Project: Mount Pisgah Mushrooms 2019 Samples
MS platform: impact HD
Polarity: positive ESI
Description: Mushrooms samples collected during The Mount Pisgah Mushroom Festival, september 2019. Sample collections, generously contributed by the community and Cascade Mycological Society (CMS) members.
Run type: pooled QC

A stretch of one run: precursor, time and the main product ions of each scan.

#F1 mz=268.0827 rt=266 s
mz[156.0589]=19
mz[184.0924]=624
mz[185.0956]=80
mz[196.0932]=30
mz[212.0894]=531
mz[213.0928]=64
mz[240.0862]=23
mz[268.0829]=999

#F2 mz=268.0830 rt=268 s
mz[184.0921]=637
mz[185.0961]=95
mz[196.0938]=32
mz[212.0890]=465
mz[213.0927]=70
mz[240.0888]=21
mz[268.0828]=999

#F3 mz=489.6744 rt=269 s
mz[328.0908]=275
mz[333.1026]=348
mz[334.0987]=88
mz[336.1091]=577
mz[337.1134]=73
mz[342.1069]=999
mz[343.1134]=117
mz[412.1829]=91
mz[474.1828]=73
mz[489.6736]=157

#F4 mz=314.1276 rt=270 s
mz[184.0922]=30
mz[212.0898]=104
mz[268.0830]=999
mz[269.0866]=131
mz[286.0940]=43

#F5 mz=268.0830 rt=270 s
mz[156.0595]=27
mz[169.0652]=23
mz[184.0920]=606
mz[185.0961]=59
mz[196.0922]=24
mz[197.0638]=43
mz[212.0895]=566
mz[213.0929]=43
mz[240.0872]=21
mz[268.0824]=999

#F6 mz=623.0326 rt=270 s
mz[331.9435]=88
mz[393.9643]=130
mz[413.9696]=91
mz[415.9646]=88
mz[455.9832]=145
mz[475.9879]=175
mz[477.9841]=295
mz[540.0037]=738
mz[558.0136]=270
mz[623.0311]=999

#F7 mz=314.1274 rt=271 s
mz[184.0926]=46
mz[212.0894]=120
mz[268.0830]=999
mz[269.0861]=145
mz[286.0955]=41

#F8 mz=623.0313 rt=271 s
mz[393.9626]=158
mz[413.9711]=137
mz[415.9658]=110
mz[455.9824]=124
mz[475.9901]=169
mz[477.9861]=287
mz[540.0045]=770
mz[541.0052]=90
mz[558.0150]=243
mz[623.0304]=999

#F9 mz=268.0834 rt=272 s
mz[84.9282]=17
mz[156.0590]=23
mz[184.0919]=504
mz[185.0961]=91
mz[196.0894]=22
mz[212.0897]=490
mz[213.0916]=34
mz[218.9984]=18
mz[240.0856]=35
mz[268.0833]=999

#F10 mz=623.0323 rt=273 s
mz[331.9426]=114
mz[393.9624]=167
mz[413.9690]=138
mz[415.9639]=108
mz[455.9827]=190
mz[475.9889]=207
mz[477.9872]=329
mz[540.0043]=969
mz[558.0146]=307
mz[623.0325]=999

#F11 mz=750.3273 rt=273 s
mz[336.1111]=999
mz[337.1132]=227
mz[437.1881]=217
mz[438.1920]=59

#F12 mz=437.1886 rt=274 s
mz[193.0646]=63
mz[268.0846]=509
mz[269.0885]=124
mz[298.0660]=58
mz[314.1276]=52
mz[336.1092]=123
mz[337.2531]=60
mz[398.0879]=103
mz[416.0814]=89
mz[437.1862]=999

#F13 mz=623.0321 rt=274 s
mz[336.1103]=186
mz[393.9647]=227
mz[413.9693]=120
mz[455.9830]=139
mz[475.9909]=200
mz[477.9856]=336
mz[540.0037]=824
mz[541.0078]=98
mz[558.0160]=274
mz[623.0317]=999

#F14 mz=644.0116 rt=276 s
mz[336.1096]=999
mz[337.1114]=131
mz[339.1487]=37
mz[644.0170]=119

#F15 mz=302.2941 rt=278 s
mz[88.0463]=52
mz[102.0629]=34
mz[106.0603]=71
mz[133.0767]=25
mz[184.0960]=24
mz[212.0913]=25
mz[268.0843]=80
mz[269.0867]=28
mz[284.2845]=159
mz[302.2935]=999

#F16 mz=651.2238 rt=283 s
mz[336.1107]=693
mz[337.0957]=999
mz[338.0977]=240
mz[339.1004]=38

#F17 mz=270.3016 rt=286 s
mz[102.0998]=31
mz[184.0941]=102
mz[184.1885]=30
mz[185.0942]=28
mz[186.2019]=299
mz[212.0885]=60
mz[213.0901]=17
mz[254.2321]=19
mz[268.0836]=139
mz[270.3014]=999

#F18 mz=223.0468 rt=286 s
mz[132.9888]=120
mz[169.0129]=114
mz[189.0014]=70
mz[190.9821]=741
mz[192.9796]=80
mz[207.0139]=723
mz[208.0167]=78
mz[208.9943]=999
mz[209.9930]=183
mz[210.9905]=74

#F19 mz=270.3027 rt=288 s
mz[102.1049]=30
mz[136.0383]=29
mz[184.0918]=266
mz[184.2005]=30
mz[185.0986]=56
mz[186.2007]=196
mz[187.2055]=30
mz[212.0915]=151
mz[268.0838]=268
mz[270.3021]=999

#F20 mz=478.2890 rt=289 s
mz[81.0403]=70
mz[107.0592]=59
mz[130.9769]=46
mz[306.2681]=75
mz[337.2643]=999
mz[338.2674]=181
mz[387.1349]=57
mz[405.1558]=118
mz[423.1687]=82
mz[424.1723]=70

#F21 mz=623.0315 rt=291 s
mz[393.9627]=153
mz[413.9705]=103
mz[415.9655]=110
mz[455.9826]=149
mz[475.9898]=146
mz[477.9851]=295
mz[540.0038]=759
mz[541.0072]=82
mz[558.0150]=252
mz[623.0314]=999

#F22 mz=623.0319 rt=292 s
mz[331.9432]=145
mz[393.9647]=231
mz[413.9704]=134
mz[415.9669]=120
mz[455.9830]=182
mz[475.9890]=200
mz[477.9867]=353
mz[540.0040]=999
mz[558.0145]=311
mz[623.0312]=938

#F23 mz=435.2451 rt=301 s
mz[81.0392]=142
mz[95.0568]=175
mz[97.0718]=108
mz[98.9567]=194
mz[109.0735]=119
mz[135.0939]=93
mz[154.9897]=131
mz[263.2262]=134
mz[337.2625]=999
mz[338.2684]=254

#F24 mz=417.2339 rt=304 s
mz[81.0406]=181
mz[95.0569]=213
mz[98.9565]=484
mz[107.0577]=100
mz[109.0739]=212
mz[119.0590]=116
mz[154.9878]=999
mz[175.1274]=116
mz[245.2120]=163
mz[263.2228]=237

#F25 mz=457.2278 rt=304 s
mz[120.9406]=129
mz[176.9711]=81
mz[194.9842]=366
mz[337.2643]=547
mz[338.2674]=156
mz[339.2730]=39
mz[359.2479]=42
mz[377.2581]=201
mz[439.2160]=107
mz[457.2280]=999

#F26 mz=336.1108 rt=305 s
mz[81.0385]=87
mz[91.0253]=49
mz[93.0402]=51
mz[95.0588]=75
mz[133.0772]=65
mz[232.1943]=58
mz[308.0759]=104
mz[336.1100]=999

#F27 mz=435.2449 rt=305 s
mz[67.0223]=157
mz[81.0393]=241
mz[95.0576]=266
mz[98.9559]=825
mz[109.0739]=297
mz[154.9878]=887
mz[173.0005]=217
mz[263.2226]=223
mz[337.2638]=999
mz[338.2686]=347

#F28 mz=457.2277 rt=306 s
mz[107.0578]=76
mz[120.9406]=98
mz[176.9717]=78
mz[194.9830]=213
mz[337.2640]=715
mz[338.2628]=78
mz[339.2733]=54
mz[377.2575]=130
mz[440.2211]=64
mz[457.2267]=999

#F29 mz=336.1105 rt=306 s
mz[109.0742]=61
mz[147.0924]=48
mz[177.1088]=40
mz[247.1141]=174
mz[276.2180]=112
mz[277.1945]=39
mz[294.2326]=260
mz[295.2353]=48
mz[308.0776]=81
mz[336.1112]=999

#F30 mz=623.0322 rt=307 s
mz[393.9626]=184
mz[413.9698]=165
mz[415.9646]=92
mz[455.9834]=155
mz[475.9911]=190
mz[477.9844]=345
mz[540.0034]=808
mz[541.0070]=117
mz[558.0144]=250
mz[623.0322]=999

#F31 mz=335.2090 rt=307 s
mz[95.0568]=360
mz[207.0801]=580
mz[232.1900]=279
mz[247.1147]=279
mz[276.2193]=605
mz[294.2327]=999
mz[295.2347]=572
mz[333.1580]=334
mz[335.2066]=457

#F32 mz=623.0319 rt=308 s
mz[393.9632]=200
mz[413.9713]=117
mz[415.9657]=133
mz[455.9824]=143
mz[475.9902]=165
mz[477.9849]=334
mz[540.0038]=904
mz[541.0053]=84
mz[558.0142]=305
mz[623.0314]=999

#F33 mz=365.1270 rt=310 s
mz[137.0092]=161
mz[243.0818]=49
mz[365.1273]=999

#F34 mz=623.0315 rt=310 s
mz[331.9431]=80
mz[393.9620]=169
mz[413.9697]=82
mz[415.9665]=87
mz[455.9817]=175
mz[475.9893]=182
mz[477.9839]=291
mz[540.0040]=778
mz[558.0163]=224
mz[623.0328]=999

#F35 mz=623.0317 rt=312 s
mz[393.9638]=197
mz[413.9720]=102
mz[415.9651]=107
mz[455.9840]=156
mz[475.9905]=166
mz[477.9841]=288
mz[540.0034]=780
mz[541.0076]=94
mz[558.0175]=260
mz[623.0319]=999

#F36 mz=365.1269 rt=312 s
mz[109.0104]=69
mz[119.0364]=63
mz[137.0112]=198
mz[138.0136]=43
mz[155.0231]=135
mz[243.0832]=52
mz[287.2455]=62
mz[331.2297]=54
mz[365.1265]=999

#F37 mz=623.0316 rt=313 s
mz[393.9637]=168
mz[413.9728]=112
mz[415.9684]=119
mz[455.9831]=134
mz[475.9904]=172
mz[477.9843]=231
mz[540.0046]=768
mz[541.0038]=92
mz[558.0163]=263
mz[623.0321]=999

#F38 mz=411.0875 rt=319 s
mz[81.0411]=51
mz[95.0575]=72
mz[119.0608]=60
mz[289.1537]=49
mz[301.0574]=48
mz[337.1911]=86
mz[353.1996]=48
mz[370.1701]=64
mz[411.0878]=999

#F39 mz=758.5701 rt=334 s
mz[120.9403]=228
mz[163.9861]=335
mz[184.0534]=999
mz[575.5032]=116
mz[599.5030]=294
mz[600.5055]=99
mz[621.4863]=274
mz[622.4927]=102
mz[719.4639]=121
mz[758.5797]=79

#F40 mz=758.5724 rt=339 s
mz[120.9411]=87
mz[163.9871]=353
mz[184.0542]=999
mz[575.5012]=96
mz[599.5052]=281
mz[600.5091]=75
mz[621.4860]=246
mz[622.4901]=67
mz[719.4695]=90
mz[758.5734]=108

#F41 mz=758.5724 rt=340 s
mz[163.9872]=251
mz[184.0527]=999
mz[263.2216]=89
mz[575.5005]=140
mz[599.4996]=314
mz[600.5038]=105
mz[621.4858]=241
mz[622.4899]=97
mz[719.4630]=170
mz[758.5712]=76

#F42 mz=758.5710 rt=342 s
mz[120.9414]=103
mz[163.9865]=262
mz[184.0536]=999
mz[185.0558]=87
mz[575.5031]=160
mz[599.5034]=357
mz[600.5092]=136
mz[621.4866]=308
mz[719.4603]=161
mz[758.5722]=104

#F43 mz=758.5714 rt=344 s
mz[120.9406]=145
mz[163.9865]=286
mz[184.0537]=999
mz[575.5030]=123
mz[599.5038]=315
mz[600.5049]=97
mz[601.5128]=66
mz[621.4855]=253
mz[622.4870]=71
mz[719.4667]=155

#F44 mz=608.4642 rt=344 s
mz[86.0677]=71
mz[104.0783]=266
mz[105.0790]=85
mz[121.0760]=62
mz[184.0541]=999
mz[185.0575]=84
mz[263.2270]=73
mz[591.4665]=54
mz[605.4277]=54
mz[608.4720]=278

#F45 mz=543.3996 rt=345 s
mz[483.3767]=999
mz[484.3801]=340
mz[485.3874]=64
mz[543.4009]=253

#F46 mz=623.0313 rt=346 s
mz[393.9626]=138
mz[413.9702]=115
mz[415.9665]=97
mz[455.9803]=151
mz[475.9895]=162
mz[477.9851]=264
mz[540.0037]=738
mz[541.0078]=95
mz[558.0158]=227
mz[623.0305]=999

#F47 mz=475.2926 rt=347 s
mz[184.9576]=94
mz[251.0322]=884
mz[252.0399]=111
mz[299.0483]=98
mz[307.0970]=999
mz[308.0996]=142
mz[363.1632]=817
mz[364.1664]=159
mz[419.2298]=94
mz[473.3332]=119

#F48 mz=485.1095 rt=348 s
mz[119.0601]=20
mz[224.0516]=27
mz[225.0384]=35
mz[301.0450]=21
mz[485.1086]=999

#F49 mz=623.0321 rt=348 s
mz[331.9439]=98
mz[393.9617]=150
mz[413.9723]=85
mz[415.9651]=106
mz[455.9820]=148
mz[475.9902]=180
mz[477.9854]=291
mz[540.0045]=775
mz[558.0141]=209
mz[623.0316]=999

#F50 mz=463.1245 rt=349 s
mz[207.0145]=223
mz[223.0484]=553
mz[225.0272]=649
mz[266.9858]=90
mz[281.0412]=232
mz[284.9953]=159
mz[299.0491]=999
mz[300.0477]=139
mz[301.0539]=159
mz[355.0588]=101

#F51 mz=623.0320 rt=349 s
mz[393.9639]=174
mz[413.9702]=128
mz[415.9662]=90
mz[455.9818]=161
mz[475.9893]=168
mz[477.9845]=281
mz[540.0031]=912
mz[541.0064]=105
mz[558.0139]=252
mz[623.0319]=999

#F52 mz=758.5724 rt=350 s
mz[163.9868]=351
mz[184.0534]=999
mz[263.2228]=74
mz[575.4989]=140
mz[599.5013]=334
mz[600.5056]=85
mz[621.4869]=257
mz[622.4908]=95
mz[719.4661]=145
mz[758.5674]=77

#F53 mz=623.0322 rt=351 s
mz[331.9429]=93
mz[393.9632]=230
mz[413.9717]=107
mz[415.9656]=140
mz[455.9842]=166
mz[475.9902]=219
mz[477.9851]=286
mz[540.0031]=812
mz[558.0141]=251
mz[623.0316]=999

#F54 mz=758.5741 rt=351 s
mz[120.9405]=109
mz[163.9867]=340
mz[184.0535]=999
mz[575.5034]=147
mz[599.5029]=337
mz[600.5035]=130
mz[621.4865]=235
mz[622.4901]=90
mz[719.4654]=120
mz[758.5725]=74

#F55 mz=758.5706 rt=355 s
mz[120.9390]=75
mz[163.9861]=354
mz[184.0533]=999
mz[575.5018]=158
mz[599.5021]=419
mz[600.5049]=149
mz[615.5344]=101
mz[621.4858]=231
mz[622.4917]=104
mz[719.4629]=149

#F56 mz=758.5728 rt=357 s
mz[163.9871]=220
mz[184.0533]=999
mz[185.0568]=102
mz[575.5041]=151
mz[599.5036]=389
mz[600.5027]=150
mz[621.4860]=215
mz[622.4922]=86
mz[719.4635]=117
mz[758.5680]=75

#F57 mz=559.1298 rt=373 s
mz[357.0579]=42
mz[497.3913]=893
mz[498.3970]=262
mz[499.3971]=57
mz[557.4160]=161
mz[559.1282]=999

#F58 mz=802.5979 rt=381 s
mz[184.0537]=999
mz[185.0571]=37
mz[763.4262]=159
mz[764.4358]=85
mz[784.5885]=125
mz[785.5969]=76

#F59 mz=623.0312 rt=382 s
mz[393.9622]=121
mz[413.9706]=110
mz[415.9659]=93
mz[455.9830]=147
mz[475.9905]=166
mz[477.9848]=262
mz[540.0035]=786
mz[541.0055]=109
mz[558.0133]=240
mz[623.0319]=999

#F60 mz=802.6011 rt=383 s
mz[146.9577]=54
mz[184.0534]=999
mz[185.0559]=70
mz[461.2008]=46
mz[575.4990]=33
mz[763.4260]=186
mz[764.4326]=76
mz[765.4305]=44
mz[784.5891]=118
mz[785.5933]=73

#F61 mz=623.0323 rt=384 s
mz[331.9442]=69
mz[393.9652]=155
mz[413.9697]=102
mz[455.9842]=141
mz[475.9885]=176
mz[477.9854]=258
mz[540.0040]=812
mz[541.0056]=87
mz[558.0153]=236
mz[623.0316]=999

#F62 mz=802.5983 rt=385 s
mz[146.9604]=54
mz[184.0531]=999
mz[185.0584]=58
mz[461.1981]=52
mz[741.4456]=48
mz[763.4315]=283
mz[764.4351]=102
mz[765.4357]=63
mz[784.5862]=102
mz[785.5917]=54

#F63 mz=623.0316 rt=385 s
mz[393.9627]=171
mz[413.9711]=112
mz[415.9664]=133
mz[455.9844]=138
mz[475.9878]=176
mz[477.9841]=317
mz[540.0032]=845
mz[541.0108]=85
mz[558.0159]=252
mz[623.0323]=999

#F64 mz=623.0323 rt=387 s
mz[393.9628]=203
mz[413.9700]=116
mz[415.9650]=130
mz[455.9823]=157
mz[475.9894]=122
mz[477.9845]=232
mz[540.0032]=819
mz[541.0065]=98
mz[558.0140]=251
mz[623.0323]=999

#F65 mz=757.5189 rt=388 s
mz[184.0540]=999
mz[263.2218]=152
mz[337.2652]=129
mz[575.5035]=141
mz[576.5049]=93
mz[599.5046]=900
mz[600.5087]=329
mz[601.5145]=168
mz[613.5190]=114
mz[621.4835]=112

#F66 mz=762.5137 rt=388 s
mz[120.9398]=163
mz[163.9873]=320
mz[184.0537]=999
mz[575.5024]=327
mz[599.5043]=159
mz[600.5059]=172
mz[601.5138]=220
mz[621.4877]=263
mz[622.4883]=157
mz[762.5036]=213

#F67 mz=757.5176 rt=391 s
mz[184.0534]=999
mz[263.2216]=118
mz[337.2610]=94
mz[575.5012]=176
mz[599.5044]=915
mz[600.5054]=412
mz[601.5175]=160
mz[613.5170]=328
mz[614.5212]=171
mz[615.5307]=152

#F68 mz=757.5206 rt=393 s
mz[123.0927]=78
mz[184.0535]=999
mz[263.2229]=176
mz[575.5037]=128
mz[599.5038]=712
mz[600.5092]=302
mz[601.5117]=185
mz[613.5165]=384
mz[614.5237]=214
mz[615.5332]=155

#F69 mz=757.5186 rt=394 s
mz[95.0570]=75
mz[184.0535]=999
mz[263.2222]=163
mz[575.5029]=156
mz[599.5024]=879
mz[600.5045]=385
mz[601.5092]=142
mz[613.5176]=432
mz[614.5211]=262
mz[615.5295]=147

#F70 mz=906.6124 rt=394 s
mz[188.0681]=54
mz[220.0184]=92
mz[248.8421]=66
mz[304.0659]=73
mz[599.5035]=72
mz[603.5338]=999
mz[604.5403]=398
mz[605.5389]=112
mz[741.4473]=178
mz[763.4329]=79

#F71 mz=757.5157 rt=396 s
mz[184.0535]=880
mz[263.2233]=133
mz[337.2648]=104
mz[575.5015]=150
mz[599.5031]=999
mz[600.5065]=426
mz[601.5151]=156
mz[613.5207]=505
mz[614.5229]=292
mz[615.5318]=161

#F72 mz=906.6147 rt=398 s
mz[220.0188]=52
mz[304.0678]=59
mz[599.5015]=55
mz[603.5325]=999
mz[604.5417]=369
mz[605.5430]=124
mz[741.4440]=253
mz[742.4438]=92
mz[763.4228]=58
mz[906.6025]=71

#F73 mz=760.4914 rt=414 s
mz[163.9872]=152
mz[184.0533]=520
mz[439.2176]=110
mz[575.5037]=354
mz[576.5063]=175
mz[599.5029]=391
mz[600.5053]=298
mz[601.5148]=193
mz[623.4980]=133
mz[760.4874]=999

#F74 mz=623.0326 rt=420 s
mz[393.9632]=135
mz[413.9707]=88
mz[415.9623]=88
mz[455.9838]=180
mz[475.9887]=153
mz[477.9858]=242
mz[540.0035]=688
mz[541.0045]=81
mz[558.0148]=203
mz[623.0312]=999

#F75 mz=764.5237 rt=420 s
mz[120.9399]=424
mz[163.9866]=999
mz[575.5062]=210
mz[601.5175]=280
mz[623.5001]=482
mz[624.5052]=212
mz[625.5128]=210
mz[721.4760]=300
mz[761.4928]=327
mz[764.5222]=564

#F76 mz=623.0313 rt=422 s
mz[331.9420]=108
mz[393.9652]=227
mz[413.9720]=129
mz[455.9834]=145
mz[475.9896]=154
mz[477.9846]=296
mz[540.0023]=794
mz[541.0065]=99
mz[558.0151]=216
mz[623.0309]=999

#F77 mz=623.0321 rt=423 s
mz[393.9613]=162
mz[413.9704]=95
mz[415.9644]=76
mz[455.9825]=141
mz[475.9875]=168
mz[477.9854]=248
mz[540.0047]=815
mz[541.0083]=90
mz[558.0140]=209
mz[623.0314]=999

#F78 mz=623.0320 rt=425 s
mz[331.9438]=95
mz[393.9682]=140
mz[413.9689]=140
mz[455.9802]=113
mz[475.9868]=135
mz[477.9861]=360
mz[540.0046]=854
mz[541.0031]=90
mz[558.0149]=256
mz[623.0314]=999

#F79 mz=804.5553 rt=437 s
mz[146.9593]=773
mz[465.2357]=92
mz[599.5042]=325
mz[600.5137]=144
mz[621.4848]=999
mz[622.4889]=488
mz[745.4799]=627
mz[746.4850]=274
mz[747.4799]=104
mz[804.5571]=932

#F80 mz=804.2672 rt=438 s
mz[146.9585]=999
mz[599.5049]=397
mz[600.5023]=162
mz[621.4849]=956
mz[622.4887]=421
mz[623.4905]=125
mz[745.4805]=793
mz[746.4867]=349
mz[747.4907]=91
mz[763.4343]=88

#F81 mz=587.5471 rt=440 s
mz[181.0646]=6
mz[237.0928]=6
mz[475.9907]=6
mz[558.0172]=7
mz[585.4464]=6
mz[585.4755]=8
mz[587.5478]=999

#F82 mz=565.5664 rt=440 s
mz[281.2857]=114
mz[282.2660]=999
mz[283.2714]=202
mz[299.2933]=266
mz[300.2983]=69
mz[309.3146]=131
mz[310.3004]=954
mz[311.3029]=206
mz[327.3276]=218
mz[565.5693]=94

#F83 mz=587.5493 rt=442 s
mz[113.0322]=5
mz[128.0457]=5
mz[192.9877]=6
mz[197.0654]=5
mz[558.0170]=6
mz[587.5477]=999

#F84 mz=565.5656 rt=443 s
mz[281.2817]=178
mz[282.2669]=945
mz[283.2695]=189
mz[299.2926]=272
mz[300.2989]=41
mz[309.3144]=200
mz[310.2997]=999
mz[311.3030]=194
mz[327.3274]=191
mz[565.5670]=70

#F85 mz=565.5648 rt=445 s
mz[281.2815]=145
mz[282.2668]=920
mz[283.2696]=224
mz[299.2933]=206
mz[309.3171]=153
mz[310.2989]=999
mz[311.3021]=200
mz[312.3071]=49
mz[327.3258]=167
mz[565.5676]=68

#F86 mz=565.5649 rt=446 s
mz[281.2811]=141
mz[282.2664]=943
mz[283.2691]=215
mz[299.2940]=218
mz[309.3190]=130
mz[310.3008]=999
mz[311.3006]=220
mz[327.3265]=237
mz[562.3966]=75
mz[565.5663]=167

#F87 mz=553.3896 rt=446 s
mz[211.0770]=52
mz[313.1701]=518
mz[314.1719]=137
mz[463.2613]=43
mz[550.3725]=43
mz[550.6261]=550
mz[551.2765]=115
mz[551.3527]=999
mz[551.6288]=207
mz[553.3881]=300

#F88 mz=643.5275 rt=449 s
mz[133.0620]=45
mz[175.0117]=43
mz[193.0642]=67
mz[282.2665]=52
mz[339.2826]=58
mz[513.4687]=44
mz[640.4155]=206
mz[641.4150]=76
mz[641.5093]=55
mz[643.5274]=999

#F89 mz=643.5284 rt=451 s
mz[149.1170]=45
mz[219.1227]=42
mz[282.2742]=51
mz[339.2801]=105
mz[640.4079]=192
mz[641.3414]=52
mz[641.3947]=48
mz[641.4404]=70
mz[641.4783]=70
mz[643.5261]=999

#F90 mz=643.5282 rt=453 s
mz[339.2662]=43
mz[351.1765]=45
mz[361.2653]=40
mz[441.2884]=40
mz[473.1990]=44
mz[640.4165]=157
mz[641.3693]=43
mz[641.4154]=102
mz[643.5272]=999

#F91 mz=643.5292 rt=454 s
mz[123.0142]=60
mz[137.0313]=44
mz[339.2845]=44
mz[640.4142]=149
mz[640.5463]=62
mz[641.4163]=126
mz[641.5652]=42
mz[643.5251]=999

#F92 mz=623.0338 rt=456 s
mz[393.9677]=145
mz[413.9711]=123
mz[415.9666]=84
mz[455.9820]=88
mz[475.9943]=212
mz[477.9854]=258
mz[540.0057]=799
mz[541.0067]=79
mz[558.0131]=299
mz[623.0314]=999

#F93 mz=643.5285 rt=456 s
mz[111.0555]=51
mz[282.2664]=87
mz[337.2573]=53
mz[429.1270]=64
mz[640.4108]=186
mz[641.4102]=94
mz[643.5277]=999

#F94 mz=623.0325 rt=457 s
mz[331.9462]=87
mz[393.9660]=161
mz[415.9665]=90
mz[455.9861]=103
mz[475.9903]=162
mz[477.9861]=312
mz[540.0030]=785
mz[541.0041]=105
mz[558.0192]=197
mz[623.0325]=999

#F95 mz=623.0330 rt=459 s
mz[331.9445]=68
mz[393.9657]=153
mz[413.9766]=94
mz[415.9659]=93
mz[455.9854]=187
mz[475.9853]=140
mz[477.9865]=266
mz[540.0060]=774
mz[558.0180]=253
mz[623.0327]=999

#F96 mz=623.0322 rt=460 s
mz[393.9637]=183
mz[413.9700]=155
mz[415.9672]=121
mz[455.9796]=228
mz[475.9915]=205
mz[477.9868]=262
mz[540.0029]=886
mz[541.0034]=128
mz[558.0136]=266
mz[623.0298]=999

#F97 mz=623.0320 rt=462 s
mz[331.9416]=81
mz[393.9683]=148
mz[413.9670]=104
mz[455.9815]=151
mz[475.9899]=172
mz[477.9838]=331
mz[540.0010]=760
mz[541.0085]=131
mz[558.0150]=218
mz[623.0307]=999

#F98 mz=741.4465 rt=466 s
mz[163.9866]=179
mz[461.1984]=497
mz[463.2151]=278
mz[599.5028]=155
mz[601.5200]=575
mz[602.5210]=197
mz[603.5339]=999
mz[604.5412]=322
mz[738.5049]=173
mz[741.4504]=803

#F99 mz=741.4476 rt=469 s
mz[163.9866]=226
mz[461.1978]=578
mz[463.2137]=375
mz[575.4985]=162
mz[599.4991]=196
mz[601.5209]=380
mz[602.5170]=167
mz[603.5335]=999
mz[604.5336]=222
mz[741.4460]=589

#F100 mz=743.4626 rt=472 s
mz[461.1993]=405
mz[462.2041]=128
mz[463.2131]=262
mz[599.5034]=72
mz[601.5181]=211
mz[602.5190]=77
mz[603.5338]=843
mz[604.5386]=294
mz[741.4489]=522
mz[743.4604]=999
